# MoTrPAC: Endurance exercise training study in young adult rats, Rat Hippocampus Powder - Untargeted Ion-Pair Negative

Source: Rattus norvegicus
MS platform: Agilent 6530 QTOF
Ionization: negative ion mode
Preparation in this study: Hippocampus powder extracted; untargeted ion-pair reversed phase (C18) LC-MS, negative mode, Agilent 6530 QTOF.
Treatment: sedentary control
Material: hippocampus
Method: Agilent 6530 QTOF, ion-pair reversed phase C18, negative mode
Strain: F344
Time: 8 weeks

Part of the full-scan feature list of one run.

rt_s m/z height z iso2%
815 820.055 1.5e3 - -
815 601.023 1.4e3 - -
815 772.061 1.4e3 - -
815 925.056 1.4e3 - -
815 792.043 1.3e3 - -
815 472.004 1.3e3 - -
815 786.051 1.2e3 - -
815 603.019 1.2e3 - -
815 554.007 1.2e3 - -
815 609.030 1.1e3 - -
815 583.020 1.0e3 - -
815 700.038 1.0e3 - -
816 773.045 2.6e3 - -
816 835.055 2.5e3 - -
816 823.048 2.4e3 - -
816 787.043 2.3e3 - -
816 825.053 2.1e3 - -
816 811.043 2.1e3 - -
816 849.062 1.7e3 - -
816 831.050 1.7e3 - -
816 655.021 1.6e3 - -
816 676.035 1.3e3 - -
816 587.013 1.2e3 - -
816 929.049 1.0e3 - -
816 688.054 9.8e2 - -
817 701.033 2.0e3 - -
817 851.049 1.9e3 - -
817 853.058 1.8e3 - -
817 802.046 1.6e3 - -
817 449.169 1.6e3 - -
817 889.061 1.4e3 - -
817 746.045 1.4e3 - -
817 690.047 1.3e3 - -
817 895.067 1.2e3 - -
817 840.044 1.1e3 - -
817 894.066 1.0e3 - -
818 448.174 4.2e3 - -
818 755.042 2.3e3 1 108
818 837.052 2.1e3 1 87
818 749.041 2.1e3 - -
818 765.038 2.0e3 - -
818 677.029 1.9e3 - -
818 643.022 1.8e3 - -
818 748.042 1.6e3 - -
818 848.054 1.4e3 - -
818 863.064 1.3e3 - -
818 449.148 1.3e3 - -
818 937.058 1.3e3 - -
818 712.032 1.2e3 - -
818 985.005 1.1e3 - -
819 362.160 3.0e3 - -
819 759.044 2.2e3 - -
819 445.200 2.2e3 - -
819 829.055 2.1e3 - -
819 799.046 2.1e3 1 -
819 695.034 2.0e3 - -
819 867.067 1.9e3 - -
819 797.048 1.9e3 - -
819 675.034 1.9e3 - -
819 699.025 1.8e3 - -
819 850.060 1.6e3 - -
819 824.050 1.5e3 - -
819 897.056 1.4e3 - -
819 901.059 1.4e3 - -
819 659.029 1.3e3 - -
819 632.028 1.2e3 - -
819 621.022 1.1e3 - -
819 658.034 1.1e3 - -
819 892.059 1.1e3 - -
819 935.061 1.1e3 - -
819 904.063 1.0e3 - -
820 362.157 2.9e3 - -
820 729.043 2.6e3 - -
820 789.049 2.3e3 1 -
820 277.181 2.3e3 - -
820 733.033 2.2e3 - -
820 697.035 2.1e3 - -
820 783.047 2.1e3 - -
820 784.046 1.7e3 - -
820 836.055 1.6e3 - -
820 857.048 1.5e3 - -
820 613.026 1.5e3 - -
820 764.047 1.5e3 - -
820 673.025 1.4e3 - -
820 752.053 1.4e3 - -
820 776.042 1.3e3 - -
820 872.050 1.3e3 - -
820 381.165 1.1e3 - -
820 870.060 1.1e3 - -
820 927.080 1.1e3 - -
820 946.074 1.0e3 - -
821 745.036 2.3e3 - -
821 681.024 2.1e3 - -
821 815.042 2.0e3 - -
821 691.025 1.7e3 - -
821 798.060 1.7e3 - -
821 359.184 1.7e3 - -
821 768.056 1.6e3 - -
821 794.049 1.5e3 - -
821 774.051 1.5e3 - -
821 738.050 1.3e3 - -
821 878.056 1.2e3 - -
821 955.972 1.2e3 - -
821 890.068 1.2e3 - -
821 430.290 9.7e2 - -
822 767.042 1.9e3 - -
822 758.045 1.8e3 - -
822 785.042 1.8e3 - -
822 771.049 1.7e3 - -
822 832.058 1.6e3 - -
822 770.057 1.5e3 - -
822 663.024 1.5e3 1 -
822 754.052 1.2e3 - -
822 629.014 1.2e3 - -
822 929.062 9.4e2 - -
823 693.031 1.7e3 - -
823 766.045 1.6e3 - -
823 817.053 1.6e3 - -
823 784.059 1.4e3 - -
823 882.067 1.4e3 - -
823 740.035 1.4e3 - -
823 862.064 1.3e3 - -
823 694.046 1.2e3 - -
823 887.068 1.2e3 - -
823 937.071 1.0e3 - -
823 884.066 9.7e2 - -
824 537.344 4.8e3 1 -
824 734.041 1.6e3 - -
824 865.063 1.4e3 - -
824 780.046 1.4e3 - -
824 858.058 1.4e3 - -
824 802.060 1.3e3 - -
824 649.017 1.3e3 - -
824 895.054 1.2e3 - -
824 896.077 1.2e3 - -
824 637.015 1.1e3 - -
824 115.921 1.1e3 - -
824 846.067 1.0e3 - -
825 757.526 3.0e3 1 -
825 868.064 2.1e3 - -
825 807.040 2.0e3 - -
825 669.021 1.6e3 - -
825 788.057 1.5e3 - -
825 810.049 1.5e3 - -
825 851.064 1.5e3 - -
825 856.064 1.2e3 - -
825 722.041 1.2e3 - -
825 922.082 9.8e2 - -
826 621.361 4.9e3 1 -
826 141.017 4.4e3 - -
826 525.344 3.1e3 1 -
826 995.660 2.1e3 - -
826 804.525 1.7e3 - -
826 832.593 1.6e3 - -
826 883.067 1.6e3 - -
826 782.482 1.5e3 - -
826 834.060 1.4e3 - -
826 880.073 1.2e3 - -
826 472.252 1.2e3 - -
826 718.028 1.1e3 - -
826 659.049 1.1e3 - -
826 750.047 1.1e3 - -
826 63.994 1.1e3 - -
827 838.543 4.0e3 1 25
827 401.898 3.0e3 - -
827 796.498 1.7e3 - -
827 835.568 1.7e3 - -
827 843.053 1.6e3 1 -
827 874.063 1.3e3 - -
827 826.054 1.3e3 - -
827 730.053 1.2e3 - -
827 878.065 1.2e3 - -
827 671.024 1.1e3 - -
827 919.047 1.0e3 - -
827 716.048 1.0e3 - -
827 926.063 9.9e2 - -
827 917.067 9.8e2 - -
827 905.072 9.7e2 - -
828 486.876 2.1e3 - -
828 769.040 1.9e3 - -
828 853.050 1.9e3 1 -
828 791.044 1.8e3 - -
828 767.053 1.5e3 - -
828 828.061 1.2e3 - -
828 720.039 1.2e3 - -
828 796.056 1.2e3 - -
828 939.034 1.0e3 - -
828 554.008 1.0e3 - -
828 730.039 9.7e2 - -
829 237.117 3.2e3 - -
829 739.041 1.8e3 - -
829 713.023 1.6e3 - -
829 830.056 1.6e3 - -
829 787.050 1.5e3 - -
829 864.064 1.4e3 - -
829 743.030 1.4e3 - -
829 827.058 1.4e3 - -
829 811.047 1.4e3 - -
829 818.062 1.4e3 - -
829 772.045 1.3e3 - -
829 698.037 1.3e3 - -
829 627.026 1.1e3 - -
829 904.077 9.8e2 - -
829 656.053 9.7e2 - -
830 496.308 2.1e3 - -
830 743.040 1.7e3 - -
830 758.040 1.4e3 - -
830 717.022 1.4e3 - -
830 748.050 1.4e3 - -
830 786.054 1.3e3 - -
830 870.072 1.2e3 - -
830 647.021 1.1e3 - -
830 736.054 1.1e3 - -
831 996.741 3.6e3 - -
831 741.809 3.4e3 - -
831 231.943 1.8e3 - -
831 834.049 1.6e3 - -
831 804.058 1.6e3 - -
831 812.053 1.5e3 - -
831 840.058 1.3e3 - -
831 802.052 1.2e3 - -
831 685.021 1.0e3 - -
831 862.050 1.0e3 - -
831 669.029 1.0e3 - -
831 892.060 9.7e2 - -
832 757.040 1.6e3 - -
832 783.051 1.6e3 - -
832 814.046 1.4e3 - -
832 665.018 1.3e3 - -
832 860.061 1.3e3 - -
832 663.015 1.2e3 - -
832 514.360 1.1e3 - -
832 711.024 1.1e3 - -
832 874.049 1.1e3 - -
832 831.066 1.1e3 - -
832 655.013 1.0e3 - -
832 896.068 1.0e3 - -
833 776.039 1.5e3 - -
833 1123.003 1.4e3 - -
833 744.041 1.3e3 - -
833 916.060 9.7e2 - -
834 367.213 3.9e3 - -
834 1081.718 3.7e3 - -
834 822.053 1.5e3 - -
834 792.052 1.3e3 - -
834 838.046 1.2e3 - -
835 808.049 1.3e3 - -
835 1111.046 1.2e3 - -
835 779.035 1.1e3 - -
835 687.021 1.1e3 - -
835 474.226 1.1e3 - -
835 1197.052 1.0e3 - -
835 752.043 1.0e3 - -
835 871.052 9.7e2 - -
836 362.255 2.8e3 - -
836 498.293 1.6e3 - -
836 856.048 1.3e3 - -
836 954.048 1.2e3 - -
836 693.018 1.2e3 - -
836 902.062 1.1e3 - -
836 848.066 1.1e3 - -
836 909.051 1.0e3 - -
836 697.025 1.0e3 - -
836 844.045 9.8e2 - -
837 411.250 2.4e3 - -
837 756.038 1.2e3 - -
837 852.056 1.0e3 - -
837 796.062 9.9e2 - -
838 473.220 3.1e3 - -
838 842.051 1.3e3 - -
838 872.055 1.2e3 - -
838 969.044 1.1e3 - -
838 967.055 9.8e2 - -
839 826.786 3.8e3 - -
839 725.017 1.2e3 - -
839 401.337 1.1e3 - -
839 788.046 1.0e3 - -
839 866.073 1.0e3 - -
839 857.045 1.0e3 - -
840 1091.040 1.4e3 - -
840 828.065 1.4e3 - -
840 1023.050 1.2e3 - -
840 934.052 1.0e3 - -
840 551.030 9.8e2 - -
841 656.831 2.8e3 - -
841 1173.060 1.3e3 - -
841 822.047 1.1e3 - -
841 497.168 1.1e3 - -
841 1035.047 1.1e3 - -
841 873.055 1.1e3 - -
841 814.033 1.0e3 - -
842 1145.051 1.5e3 - -
843 1135.067 1.6e3 - -
843 1197.074 1.6e3 - -
843 1111.062 1.4e3 - -
843 1099.056 1.2e3 - -
843 989.036 1.1e3 - -
843 1092.079 1.0e3 - -
843 1196.084 1.0e3 - -
843 390.000 9.7e2 - -
844 1166.695 3.2e3 - -
844 112.986 1.6e3 - -
844 1061.045 1.3e3 - -
844 1007.035 1.1e3 - -
844 100.934 1.1e3 - -
844 1088.063 1.1e3 - -
844 894.050 1.1e3 - -
844 973.038 1.0e3 - -
844 675.020 1.0e3 - -
844 1031.050 9.8e2 - -
844 1108.075 9.5e2 - -
845 391.289 2.2e3 - -
845 1109.056 1.8e3 - -
845 1059.051 1.5e3 - -
845 132.924 1.3e3 - -
845 407.265 1.3e3 - -
845 554.006 1.3e3 - -
845 1004.039 1.0e3 - -
845 366.201 9.7e2 - -
846 1133.053 1.7e3 - -
846 1155.061 1.7e3 - -
846 1119.042 1.5e3 - -
846 1050.065 1.3e3 - -
846 1057.052 1.3e3 - -
846 1030.060 1.1e3 - -
846 979.048 1.1e3 - -
846 987.051 9.5e2 - -
847 1163.049 2.0e3 - -
847 1117.047 2.0e3 - -
847 1177.058 1.9e3 - -
847 1193.056 1.8e3 - -
847 1038.025 1.8e3 - -
847 953.041 1.7e3 - -
847 1105.045 1.6e3 - -
847 1129.055 1.6e3 1 -
847 1150.069 1.5e3 - -
847 1148.072 1.4e3 - -
847 1081.057 1.3e3 - -
847 1083.046 1.3e3 - -
847 1138.060 1.2e3 - -
847 1132.070 1.1e3 - -
847 987.035 1.1e3 - -
847 1122.075 1.1e3 - -
847 1044.065 1.1e3 - -
847 1190.069 1.0e3 - -
847 939.032 9.7e2 - -
848 911.763 3.6e3 - -
848 1041.044 1.4e3 - -
848 1051.054 1.4e3 - -
848 991.040 1.3e3 - -
848 1065.054 1.3e3 1 -
848 1043.048 1.3e3 - -
848 1077.047 1.3e3 - -
848 1098.042 1.3e3 - -
848 1013.042 1.1e3 - -
848 985.029 1.1e3 - -
848 917.046 9.8e2 - -
849 1125.052 1.8e3 1 -
849 1183.057 1.7e3 - -
849 1149.051 1.6e3 - -
849 1095.057 1.6e3 - -
849 1153.055 1.6e3 - -
849 1045.041 1.5e3 - -
849 1103.058 1.5e3 - -
849 1101.047 1.5e3 - -
849 1162.074 1.5e3 - -
849 1085.056 1.4e3 - -
849 1152.067 1.4e3 - -
849 988.043 1.4e3 - -
849 1069.045 1.3e3 1 -
849 1146.071 1.2e3 - -
849 512.308 1.2e3 - -
849 1158.062 1.1e3 - -
849 494.294 1.1e3 - -
849 1140.068 1.1e3 - -
849 1009.048 1.1e3 - -
849 919.035 9.7e2 - -
850 362.255 3.0e3 - -
850 327.196 1.9e3 - -
850 1123.035 1.8e3 - -
850 1197.049 1.7e3 - -
850 1178.072 1.5e3 - -
850 1116.057 1.5e3 - -
850 1168.064 1.4e3 - -
850 1192.067 1.3e3 - -
850 1020.061 1.3e3 - -
850 1037.047 1.3e3 - -
850 1075.042 1.3e3 - -
850 1003.034 1.3e3 - -
850 1156.074 1.2e3 - -
850 997.030 1.1e3 - -
850 1021.051 1.1e3 - -
850 945.030 1.0e3 - -
850 485.280 1.0e3 - -
851 571.853 2.4e3 - -
851 1161.047 2.1e3 - -
851 1081.041 1.9e3 - -
851 1111.050 1.8e3 - -
851 1159.054 1.7e3 - -
851 1135.050 1.7e3 - -
